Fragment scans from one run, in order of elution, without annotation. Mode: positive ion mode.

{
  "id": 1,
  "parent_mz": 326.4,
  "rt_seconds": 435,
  "mzs": [135.9, 139.1, 163.6, 186.2, 202.1, 210.1, 225.3, 235.5, 237.2, 260.9, 263.9, 264.9, 266.9, 267.3, 268.3, 268.9, 280.9, 281.9, 283.9, 285.3, 286.1, 286.3, 287.7, 291.9, 291.9, 293.7, 300.9, 302.9, 303.3, 303.9, 309.9, 310.4, 315.2, 317.2, 326.1, 326.4],
  "intensities": [7, 7, 7, 6, 6, 7, 9, 9, 7, 8, 7, 7, 7, 7, 7, 7, 9, 6, 8, 6, 7, 9, 7, 7, 8, 6, 6, 7, 7, 10, 10, 8, 7, 7, 8, 100]
}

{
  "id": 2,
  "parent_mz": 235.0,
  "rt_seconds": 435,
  "mzs": [110.2, 118.9, 139.0, 140.0, 153.0, 158.0, 158.9, 158.9, 164.9, 173.9, 175.2, 177.4, 183.0, 186.4, 191.9, 193.9, 195.9, 196.0, 198.9, 199.9, 201.6, 201.9, 203.0, 204.5, 205.5, 210.4, 210.9, 212.0, 214.0, 214.5, 214.9, 216.9, 230.9, 234.9, 235.0, 235.1],
  "intensities": [45, 38, 38, 51, 74, 45, 36, 49, 40, 54, 35, 55, 37, 31, 51, 55, 37, 31, 32, 39, 36, 55, 47, 37, 48, 60, 36, 56, 44, 55, 44, 49, 48, 31, 100, 35]
}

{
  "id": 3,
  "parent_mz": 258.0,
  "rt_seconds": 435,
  "mzs": [105.0, 111.1, 117.0, 135.0, 136.9, 145.9, 161.0, 186.7, 187.1, 193.9, 198.9, 198.9, 200.9, 200.9, 205.6, 212.4, 212.9, 214.9, 216.9, 218.9, 219.9, 222.9, 227.8, 230.9, 233.2, 233.4, 233.5, 233.9, 234.9, 240.0, 241.3, 252.9, 256.1, 256.1, 258.0, 258.3],
  "intensities": [26, 16, 19, 35, 8, 28, 28, 17, 14, 19, 32, 14, 17, 29, 28, 27, 25, 23, 43, 19, 21, 23, 17, 13, 14, 8, 10, 14, 100, 37, 25, 31, 10, 22, 14, 28]
}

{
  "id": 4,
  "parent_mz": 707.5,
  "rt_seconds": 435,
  "mzs": [359.2, 368.8, 458.8, 477.7, 498.8, 533.2, 538.7, 568.8, 574.8, 582.8, 586.7, 590.6, 591.7, 594.0, 603.7, 614.9, 618.7, 622.7, 626.2, 630.2, 633.2, 642.8, 657.2, 659.7, 664.7, 664.8, 664.8, 681.7, 684.4, 687.7, 688.7, 693.7, 694.0, 705.6, 707.5, 707.6],
  "intensities": [24, 27, 42, 26, 36, 32, 18, 23, 18, 27, 28, 32, 17, 22, 41, 27, 18, 30, 42, 28, 22, 24, 38, 26, 14, 19, 34, 31, 36, 34, 24, 26, 14, 23, 100, 23]
}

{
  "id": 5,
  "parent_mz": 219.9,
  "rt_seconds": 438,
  "mzs": [121.0, 122.1, 123.4, 134.9, 152.9, 153.5, 159.0, 159.6, 166.2, 167.0, 171.0, 175.1, 175.7, 177.0, 179.0, 181.0, 185.6, 189.4, 194.1, 195.9, 198.2, 199.0, 200.9, 200.9, 201.9, 219.9],
  "intensities": [44, 42, 8, 100, 54, 51, 46, 32, 17, 56, 56, 66, 54, 52, 66, 48, 61, 6, 58, 38, 13, 36, 56, 34, 41, 40]
}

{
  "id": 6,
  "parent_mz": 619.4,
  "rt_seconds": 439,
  "mzs": [178.3, 179.9, 289.0, 298.2, 313.2, 340.9, 348.2, 392.8, 408.7, 410.9, 428.9, 434.9, 447.8, 464.9, 479.2, 487.8, 500.8, 527.7, 536.8, 548.8, 552.9, 553.8, 566.8, 573.9, 582.7, 594.1, 594.8, 595.4, 600.2, 604.2, 617.4, 619.4, 619.5, 619.6],
  "intensities": [4, 18, 11, 9, 18, 17, 23, 23, 4, 25, 26, 17, 21, 27, 21, 26, 16, 21, 20, 5, 31, 25, 14, 42, 29, 19, 41, 18, 25, 17, 27, 100, 25, 33]
}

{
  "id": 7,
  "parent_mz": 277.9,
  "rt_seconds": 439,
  "mzs": [99.0, 144.9, 153.0, 154.0, 156.9, 158.0, 171.0, 175.6, 181.0, 184.0, 191.7, 195.9, 196.9, 198.9, 199.0, 199.0, 204.5, 216.9, 217.9, 219.8, 221.1, 227.0, 232.9, 235.0, 236.9, 238.9, 239.9, 250.9, 253.0, 254.0, 254.9, 256.5, 258.0, 259.4, 261.9, 262.4],
  "intensities": [27, 28, 35, 28, 23, 31, 31, 25, 23, 27, 23, 30, 28, 28, 35, 28, 31, 47, 65, 31, 26, 26, 26, 100, 40, 25, 30, 29, 53, 26, 33, 24, 23, 35, 23, 35]
}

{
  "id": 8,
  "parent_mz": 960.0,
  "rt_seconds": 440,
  "mzs": [395.2, 450.1, 494.8, 590.2, 667.7, 687.2, 730.6, 764.4, 778.6, 805.2, 805.4, 810.1, 819.7, 831.1, 847.7, 852.6, 854.6, 860.7, 861.1, 866.8, 874.6, 874.9, 883.7, 884.6, 910.7, 912.5, 923.2, 946.6, 960.0, 960.0],
  "intensities": [8, 19, 19, 3, 18, 20, 20, 22, 18, 20, 13, 10, 19, 31, 18, 9, 43, 18, 23, 10, 15, 8, 15, 14, 15, 14, 18, 24, 100, 28]
}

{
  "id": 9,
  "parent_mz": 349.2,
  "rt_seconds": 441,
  "mzs": [133.3, 136.9, 146.1, 153.4, 189.0, 212.9, 220.9, 232.9, 241.9, 254.9, 264.9, 265.9, 272.9, 282.9, 283.5, 290.9, 291.4, 293.9, 297.6, 300.9, 302.9, 303.2, 303.9, 307.3, 308.9, 311.4, 314.2, 319.4, 320.6, 320.9, 321.4, 324.2, 346.9, 347.4, 349.2, 349.2],
  "intensities": [39, 33, 32, 28, 29, 21, 30, 27, 39, 31, 29, 26, 36, 23, 24, 31, 31, 23, 44, 25, 25, 29, 22, 27, 29, 39, 36, 26, 45, 26, 28, 28, 31, 27, 32, 100]
}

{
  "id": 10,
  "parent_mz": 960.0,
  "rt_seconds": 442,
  "mzs": [185.3, 350.9, 564.8, 733.6, 747.7, 749.0, 753.0, 767.7, 768.6, 781.6, 794.6, 816.6, 831.9, 835.8, 850.5, 856.6, 861.6, 864.6, 867.7, 875.1, 875.7, 887.8, 909.6, 922.7, 947.7, 959.9, 960.0, 960.0],
  "intensities": [3, 21, 34, 40, 21, 22, 32, 15, 26, 17, 18, 25, 28, 27, 11, 30, 23, 13, 18, 5, 37, 22, 17, 21, 17, 39, 100, 17]
}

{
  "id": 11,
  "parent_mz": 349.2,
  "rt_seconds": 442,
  "mzs": [186.1, 218.9, 222.9, 235.4, 238.0, 240.4, 245.9, 246.5, 252.9, 255.9, 263.9, 266.9, 267.9, 269.4, 279.9, 282.8, 286.0, 290.9, 299.9, 301.9, 302.9, 305.5, 305.9, 309.9, 314.9, 320.9, 328.2, 336.9, 347.2, 349.2, 349.2],
  "intensities": [17, 23, 34, 22, 15, 45, 11, 10, 42, 34, 31, 26, 39, 36, 24, 27, 23, 8, 14, 15, 27, 11, 28, 29, 39, 27, 27, 33, 23, 42, 100]
}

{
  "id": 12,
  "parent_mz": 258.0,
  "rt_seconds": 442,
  "mzs": [111.0, 111.1, 140.9, 149.1, 152.3, 158.9, 162.8, 184.1, 191.9, 194.9, 195.9, 198.9, 201.6, 203.5, 212.9, 214.4, 214.9, 215.9, 216.9, 217.9, 218.2, 231.4, 232.9, 233.0, 235.0, 236.0, 236.9, 237.9, 241.9, 244.1, 245.5, 252.0, 253.0, 254.6, 256.4, 257.9],
  "intensities": [36, 16, 38, 48, 56, 61, 52, 53, 49, 30, 28, 92, 37, 78, 37, 51, 50, 37, 80, 42, 36, 51, 56, 26, 100, 50, 49, 39, 48, 37, 53, 27, 51, 20, 34, 39]
}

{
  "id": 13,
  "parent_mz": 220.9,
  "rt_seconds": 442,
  "mzs": [108.0, 109.1, 112.4, 116.9, 134.1, 152.9, 162.9, 162.9, 164.0, 169.9, 173.0, 173.9, 176.6, 181.0, 182.9, 187.6, 191.9, 199.0, 200.6, 200.9, 203.9, 205.1, 207.1, 212.9, 215.1, 221.1],
  "intensities": [45, 35, 27, 36, 60, 40, 42, 47, 36, 33, 47, 50, 47, 100, 45, 52, 30, 64, 48, 57, 34, 48, 43, 55, 47, 24]
}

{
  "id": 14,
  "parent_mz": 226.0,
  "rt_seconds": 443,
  "mzs": [102.0, 111.0, 128.9, 139.0, 141.9, 144.0, 151.6, 155.9, 157.0, 165.0, 167.0, 167.0, 169.1, 175.0, 177.9, 180.1, 180.9, 182.9, 185.0, 185.1, 187.0, 188.5, 191.6, 192.4, 193.0, 194.4, 201.0, 203.1, 203.8, 205.9, 208.0, 208.9, 209.1, 210.0, 210.4, 214.5],
  "intensities": [28, 28, 24, 44, 23, 53, 39, 23, 25, 27, 34, 23, 31, 26, 28, 31, 25, 36, 100, 24, 25, 32, 24, 25, 29, 27, 24, 25, 25, 25, 48, 25, 23, 51, 38, 25]
}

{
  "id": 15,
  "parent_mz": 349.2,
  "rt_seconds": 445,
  "mzs": [146.6, 174.6, 207.7, 212.9, 214.9, 255.3, 263.9, 266.8, 268.9, 271.9, 272.9, 272.9, 273.0, 282.9, 283.9, 290.9, 290.9, 291.4, 291.9, 296.9, 299.9, 300.9, 301.0, 302.4, 305.1, 320.1, 320.9, 328.8, 330.0, 330.9, 338.9, 346.6, 349.1, 349.2, 349.2, 349.2],
  "intensities": [30, 23, 24, 29, 20, 24, 36, 37, 43, 37, 30, 41, 40, 34, 24, 26, 27, 57, 34, 32, 42, 30, 30, 28, 26, 29, 35, 22, 31, 37, 26, 21, 34, 26, 22, 100]
}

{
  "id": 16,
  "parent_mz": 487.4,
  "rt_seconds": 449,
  "mzs": [224.2, 232.0, 255.4, 263.9, 288.9, 290.9, 301.9, 306.9, 319.0, 349.8, 350.9, 365.2, 368.9, 368.9, 370.9, 372.8, 390.6, 392.8, 398.8, 401.2, 428.9, 429.9, 430.9, 434.0, 440.3, 442.2, 444.9, 446.2, 446.9, 447.9, 448.9, 450.8, 464.9, 465.9, 478.8, 487.4],
  "intensities": [33, 43, 50, 32, 31, 32, 32, 29, 31, 41, 46, 30, 36, 30, 33, 37, 33, 30, 36, 42, 38, 43, 39, 35, 43, 33, 30, 34, 100, 32, 35, 46, 38, 37, 36, 100]
}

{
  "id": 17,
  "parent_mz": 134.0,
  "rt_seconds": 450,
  "mzs": [107.0, 115.6, 116.0, 119.1, 126.0, 127.0, 129.5, 134.0],
  "intensities": [54, 44, 28, 58, 50, 55, 44, 100]
}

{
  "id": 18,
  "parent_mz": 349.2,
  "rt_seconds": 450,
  "mzs": [236.9, 240.9, 246.9, 249.5, 250.9, 251.1, 261.9, 266.0, 266.9, 272.9, 281.6, 282.4, 283.4, 286.0, 291.2, 291.4, 299.9, 300.4, 305.0, 305.4, 306.9, 309.4, 310.4, 311.9, 316.6, 324.9, 326.2, 330.2, 330.4, 330.9, 331.9, 338.9, 341.7, 347.2, 349.2, 349.2],
  "intensities": [30, 27, 32, 32, 47, 42, 29, 23, 37, 32, 25, 35, 19, 18, 24, 53, 54, 32, 27, 44, 23, 35, 35, 22, 60, 30, 40, 41, 31, 15, 45, 53, 33, 48, 62, 100]
}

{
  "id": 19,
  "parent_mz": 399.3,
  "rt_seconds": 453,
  "mzs": [130.0, 248.4, 257.0, 269.9, 284.9, 284.9, 285.9, 295.8, 300.4, 314.8, 319.4, 321.8, 332.9, 338.9, 340.9, 340.9, 342.4, 348.3, 348.9, 349.5, 350.6, 355.1, 358.9, 359.0, 362.2, 366.9, 370.8, 372.4, 381.2, 382.0, 391.9, 393.8, 394.8, 397.2, 397.3, 399.3],
  "intensities": [19, 27, 25, 31, 26, 21, 24, 21, 21, 18, 29, 18, 19, 26, 25, 21, 20, 18, 19, 25, 30, 22, 20, 21, 18, 24, 18, 23, 24, 21, 26, 19, 22, 25, 22, 100]
}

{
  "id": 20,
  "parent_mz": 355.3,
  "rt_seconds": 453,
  "mzs": [101.0, 165.1, 194.9, 196.0, 212.9, 236.9, 237.0, 248.9, 256.9, 272.2, 278.9, 286.2, 286.9, 297.9, 303.2, 304.9, 307.9, 308.9, 313.3, 314.2, 314.9, 319.3, 323.4, 324.2, 325.9, 329.9, 331.2, 331.2, 331.3, 332.5, 334.2, 338.9, 353.2, 353.6, 355.3, 355.3],
  "intensities": [21, 25, 24, 22, 19, 21, 25, 22, 19, 23, 35, 22, 32, 35, 27, 32, 19, 16, 25, 26, 19, 28, 27, 26, 29, 30, 27, 26, 25, 25, 35, 27, 21, 30, 100, 24]
}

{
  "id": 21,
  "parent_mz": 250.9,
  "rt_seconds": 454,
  "mzs": [111.0, 139.0, 155.9, 156.2, 167.9, 173.9, 176.9, 182.9, 185.9, 191.9, 193.4, 194.9, 200.9, 203.9, 207.9, 208.9, 210.4, 213.0, 217.1, 217.9, 219.9, 221.9, 223.9, 225.0, 226.9, 230.4, 231.9, 232.9, 233.2, 234.9, 234.9, 235.0, 236.0, 248.9, 249.1, 251.1],
  "intensities": [43, 40, 47, 58, 48, 54, 46, 52, 42, 67, 46, 51, 62, 57, 58, 47, 66, 46, 44, 48, 58, 40, 56, 56, 100, 56, 39, 39, 44, 50, 43, 84, 48, 59, 52, 39]
}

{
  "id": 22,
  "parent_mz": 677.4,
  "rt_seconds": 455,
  "mzs": [209.3, 277.2, 300.9, 413.0, 478.7, 486.8, 498.2, 518.8, 528.4, 529.3, 544.9, 555.7, 564.8, 571.7, 581.7, 584.8, 585.7, 592.7, 592.8, 604.8, 612.7, 617.5, 631.5, 631.7, 635.4, 636.7, 646.8, 661.8, 675.3, 677.4],
  "intensities": [24, 23, 20, 30, 17, 20, 18, 31, 10, 4, 15, 24, 13, 22, 22, 26, 7, 14, 20, 19, 18, 8, 19, 23, 26, 11, 7, 18, 18, 100]
}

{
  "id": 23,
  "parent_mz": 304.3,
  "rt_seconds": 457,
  "mzs": [156.6, 190.9, 213.9, 213.9, 220.1, 227.0, 227.9, 237.9, 245.9, 246.9, 247.9, 252.0, 256.9, 258.9, 259.9, 260.9, 261.0, 262.2, 263.9, 271.4, 277.0, 277.4, 281.9, 281.9, 283.9, 292.4, 300.9, 302.2, 304.3],
  "intensities": [31, 41, 5, 43, 27, 38, 32, 50, 38, 16, 37, 36, 32, 37, 51, 75, 41, 50, 27, 40, 23, 61, 29, 45, 60, 30, 28, 53, 100]
}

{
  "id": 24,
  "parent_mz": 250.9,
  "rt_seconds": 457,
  "mzs": [134.8, 134.9, 140.4, 149.9, 150.9, 167.9, 174.4, 174.9, 175.0, 177.9, 180.9, 182.9, 185.9, 189.4, 195.0, 198.9, 199.9, 204.6, 205.4, 206.9, 208.9, 209.2, 210.9, 211.9, 214.7, 216.9, 217.9, 219.9, 222.3, 226.9, 229.4, 230.9, 235.0, 236.0, 248.9, 249.2],
  "intensities": [19, 23, 19, 19, 20, 25, 31, 22, 17, 18, 19, 33, 32, 19, 17, 18, 16, 22, 28, 21, 25, 11, 26, 14, 12, 42, 11, 25, 13, 25, 21, 26, 100, 13, 24, 18]
}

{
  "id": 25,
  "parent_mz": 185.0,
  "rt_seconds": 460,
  "mzs": [107.0, 115.0, 117.0, 118.8, 125.0, 134.0, 134.6, 134.9, 135.9, 143.0, 144.0, 145.0, 146.0, 151.0, 152.0, 162.0, 170.1, 177.0, 178.0, 181.6, 184.7, 185.0, 185.0, 185.1],
  "intensities": [52, 32, 37, 14, 41, 100, 64, 54, 43, 45, 66, 34, 46, 32, 53, 32, 39, 45, 27, 33, 31, 31, 45, 37]
}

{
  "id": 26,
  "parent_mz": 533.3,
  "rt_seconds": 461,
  "mzs": [167.0, 287.2, 320.9, 332.9, 335.0, 361.1, 364.9, 367.4, 394.8, 398.9, 412.9, 415.2, 420.2, 426.8, 437.9, 438.8, 440.9, 457.0, 460.2, 471.2, 479.8, 480.5, 488.3, 494.8, 495.1, 495.7, 504.1, 508.8, 518.8, 530.9, 531.4, 533.3, 533.4],
  "intensities": [26, 47, 36, 42, 35, 44, 44, 52, 37, 16, 26, 56, 12, 33, 66, 44, 18, 47, 48, 29, 25, 71, 43, 38, 49, 61, 36, 42, 36, 38, 64, 100, 43]
}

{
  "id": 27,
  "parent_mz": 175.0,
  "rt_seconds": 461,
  "mzs": [116.7, 116.9, 117.0, 126.0, 126.0, 128.9, 138.4, 138.9, 139.0, 144.2, 144.3, 145.1, 147.3, 149.1, 150.0, 150.1, 151.1, 153.2, 155.0, 156.9, 157.0, 158.0, 158.1, 158.1, 158.9, 159.1, 168.1, 173.0, 173.3, 175.0, 175.1],
  "intensities": [40, 46, 41, 44, 42, 32, 39, 61, 42, 15, 8, 58, 25, 12, 54, 12, 34, 12, 37, 45, 67, 47, 39, 28, 25, 36, 24, 80, 17, 100, 36]
}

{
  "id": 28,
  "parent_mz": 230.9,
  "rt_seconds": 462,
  "mzs": [139.0, 140.9, 170.1, 171.0, 173.9, 176.0, 180.9, 191.9, 195.1, 198.1, 200.9, 201.4, 202.9, 205.6, 208.4, 209.4, 210.9, 211.0, 211.6, 212.9, 214.9, 217.4, 221.9, 226.4, 229.1, 229.2, 230.9, 231.1],
  "intensities": [47, 60, 56, 51, 57, 56, 5, 51, 56, 62, 66, 23, 46, 58, 63, 60, 41, 27, 9, 100, 43, 55, 67, 42, 41, 39, 52, 38]
}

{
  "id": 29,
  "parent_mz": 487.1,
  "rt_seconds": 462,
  "mzs": [221.2, 222.9, 237.1, 283.1, 292.9, 308.9, 322.8, 332.2, 335.6, 365.1, 366.2, 368.2, 371.9, 378.9, 389.2, 395.9, 401.2, 408.7, 408.9, 410.8, 411.9, 418.9, 419.2, 420.2, 424.2, 428.9, 430.9, 437.2, 446.9, 446.9, 457.5, 459.0, 460.2, 483.9, 485.1, 487.4],
  "intensities": [36, 33, 34, 34, 42, 31, 32, 42, 56, 77, 35, 42, 32, 32, 53, 31, 36, 31, 32, 33, 33, 37, 35, 39, 48, 68, 32, 46, 100, 37, 33, 47, 36, 37, 71, 36]
}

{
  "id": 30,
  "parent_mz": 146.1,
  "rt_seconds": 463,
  "mzs": [98.0, 104.0, 106.0, 112.7, 122.0, 124.0, 130.0, 132.0, 132.0, 132.1, 136.0, 146.1],
  "intensities": [34, 34, 26, 41, 40, 37, 38, 22, 28, 15, 38, 100]
}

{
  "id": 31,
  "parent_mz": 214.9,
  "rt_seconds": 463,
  "mzs": [109.1, 117.1, 133.0, 139.0, 146.1, 149.0, 154.0, 157.0, 165.4, 167.1, 171.0, 173.1, 173.9, 175.0, 176.0, 182.0, 183.4, 185.1, 192.0, 192.0, 193.4, 194.9, 194.9, 200.9, 201.9, 202.1, 206.6, 212.3, 212.4, 213.1, 214.6, 215.1],
  "intensities": [34, 28, 34, 38, 34, 42, 47, 33, 45, 33, 34, 31, 38, 23, 30, 14, 43, 33, 45, 50, 9, 34, 11, 100, 41, 18, 44, 15, 11, 33, 27, 39]
}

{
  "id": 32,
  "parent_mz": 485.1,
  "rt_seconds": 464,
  "mzs": [105.1, 158.9, 251.1, 282.9, 332.4, 337.1, 350.9, 357.9, 358.9, 358.9, 362.8, 366.1, 369.8, 374.8, 379.0, 389.2, 390.3, 392.8, 399.9, 410.9, 414.8, 418.9, 426.8, 428.9, 433.8, 437.2, 442.2, 444.8, 446.9, 450.8, 461.2, 482.8, 482.9, 483.3, 485.1, 485.4],
  "intensities": [13, 12, 14, 14, 13, 19, 11, 13, 16, 20, 16, 11, 16, 11, 12, 12, 19, 12, 12, 13, 12, 12, 13, 20, 16, 20, 12, 16, 36, 12, 13, 12, 13, 13, 100, 12]
}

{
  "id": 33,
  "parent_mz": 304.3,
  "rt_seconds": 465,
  "mzs": [123.1, 123.2, 156.9, 196.9, 204.9, 211.2, 227.9, 237.9, 240.9, 246.9, 247.1, 252.4, 258.9, 263.9, 263.9, 263.9, 264.9, 267.6, 268.4, 268.9, 269.7, 272.9, 281.9, 283.9, 285.4, 287.1, 288.1, 290.2, 299.9, 299.9, 304.2, 304.3, 304.4],
  "intensities": [36, 50, 53, 55, 35, 39, 48, 31, 28, 50, 56, 50, 53, 36, 28, 48, 44, 44, 32, 48, 12, 51, 28, 48, 67, 27, 22, 70, 37, 37, 40, 100, 45]
}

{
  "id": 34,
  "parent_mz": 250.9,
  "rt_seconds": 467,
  "mzs": [100.0, 113.0, 132.9, 134.9, 149.7, 149.9, 157.0, 173.4, 180.9, 194.9, 198.9, 201.9, 204.0, 208.4, 212.9, 214.9, 216.4, 217.0, 217.9, 219.9, 223.6, 227.0, 230.9, 232.9, 234.9, 235.0, 235.4, 237.8, 239.5, 245.1, 248.5, 248.9, 249.1, 250.8, 251.1],
  "intensities": [41, 44, 48, 56, 58, 52, 24, 59, 36, 50, 50, 14, 39, 49, 27, 87, 57, 57, 69, 8, 22, 30, 50, 38, 30, 100, 44, 25, 18, 50, 15, 47, 38, 10, 21]
}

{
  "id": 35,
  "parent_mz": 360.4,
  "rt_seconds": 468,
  "mzs": [159.3, 179.4, 187.6, 200.1, 207.1, 212.9, 218.9, 232.4, 249.4, 264.8, 280.9, 286.0, 291.4, 291.9, 292.9, 296.9, 301.5, 302.9, 302.9, 309.4, 311.9, 319.2, 320.9, 327.5, 327.9, 328.9, 330.9, 331.9, 334.9, 336.8, 336.9, 346.9, 351.9, 358.2, 360.2, 360.4],
  "intensities": [32, 37, 36, 29, 24, 30, 25, 29, 43, 30, 34, 37, 42, 35, 38, 28, 31, 24, 32, 35, 42, 25, 27, 35, 31, 36, 30, 43, 30, 27, 31, 25, 30, 27, 26, 100]
}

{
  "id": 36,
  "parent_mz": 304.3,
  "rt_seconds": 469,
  "mzs": [160.5, 161.3, 162.0, 184.9, 211.1, 237.6, 239.1, 241.6, 249.0, 250.2, 251.9, 255.1, 258.3, 263.9, 264.9, 268.8, 270.9, 272.9, 275.0, 275.1, 278.9, 281.9, 282.6, 285.3, 292.9, 302.4, 304.2, 304.3, 304.3],
  "intensities": [30, 8, 23, 22, 23, 35, 31, 12, 35, 39, 40, 29, 4, 67, 26, 6, 43, 34, 41, 27, 20, 14, 19, 45, 34, 13, 22, 100, 30]
}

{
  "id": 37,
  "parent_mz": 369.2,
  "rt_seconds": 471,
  "mzs": [104.2, 128.2, 136.1, 193.0, 207.1, 216.9, 223.0, 231.1, 235.0, 260.0, 262.9, 268.9, 279.9, 280.9, 284.9, 298.4, 306.0, 307.9, 308.9, 312.9, 320.5, 327.9, 329.9, 332.9, 334.6, 335.4, 342.2, 345.6, 347.6, 353.6, 354.4, 354.9, 367.2, 369.2, 369.3, 369.4],
  "intensities": [9, 5, 6, 6, 8, 5, 6, 6, 7, 6, 7, 8, 6, 5, 6, 9, 8, 6, 5, 7, 6, 7, 9, 6, 7, 6, 6, 5, 6, 7, 7, 6, 6, 100, 6, 9]
}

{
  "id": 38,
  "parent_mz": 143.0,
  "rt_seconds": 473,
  "mzs": [104.0, 104.3, 109.0, 118.9, 119.0, 126.0, 132.0, 134.1],
  "intensities": [86, 13, 29, 32, 21, 30, 100, 23]
}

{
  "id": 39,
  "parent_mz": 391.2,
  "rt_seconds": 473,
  "mzs": [109.1, 151.0, 185.6, 233.9, 258.9, 264.7, 266.2, 268.4, 276.9, 293.2, 311.2, 314.8, 318.9, 322.9, 323.9, 324.4, 328.9, 329.2, 329.4, 335.9, 340.9, 341.4, 347.0, 352.9, 353.3, 355.3, 358.2, 359.9, 361.9, 369.4, 372.6, 372.9, 373.2, 375.9, 386.9, 391.2],
  "intensities": [28, 29, 37, 28, 27, 37, 24, 24, 37, 34, 41, 27, 38, 19, 29, 39, 31, 20, 23, 24, 25, 44, 25, 30, 24, 26, 24, 31, 34, 19, 42, 29, 23, 18, 30, 100]
}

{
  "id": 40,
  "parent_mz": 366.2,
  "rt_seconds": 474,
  "mzs": [119.5, 145.0, 145.6, 154.9, 157.6, 173.3, 191.1, 203.0, 217.0, 221.0, 234.9, 235.0, 259.0, 261.1, 279.9, 280.9, 282.1, 288.9, 299.2, 300.9, 302.9, 313.2, 315.2, 318.9, 323.9, 327.2, 329.2, 331.3, 331.9, 336.9, 343.2, 354.7, 355.6, 359.3, 364.3, 366.2],
  "intensities": [84, 95, 84, 89, 76, 90, 82, 77, 81, 77, 56, 81, 81, 65, 95, 69, 71, 74, 60, 74, 58, 73, 58, 65, 100, 69, 79, 87, 71, 73, 65, 71, 58, 100, 77, 98]
}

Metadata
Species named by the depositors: Montastraea annularis
Mass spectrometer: maXis
Method: maXis
Study: M annularis microbial community isolates
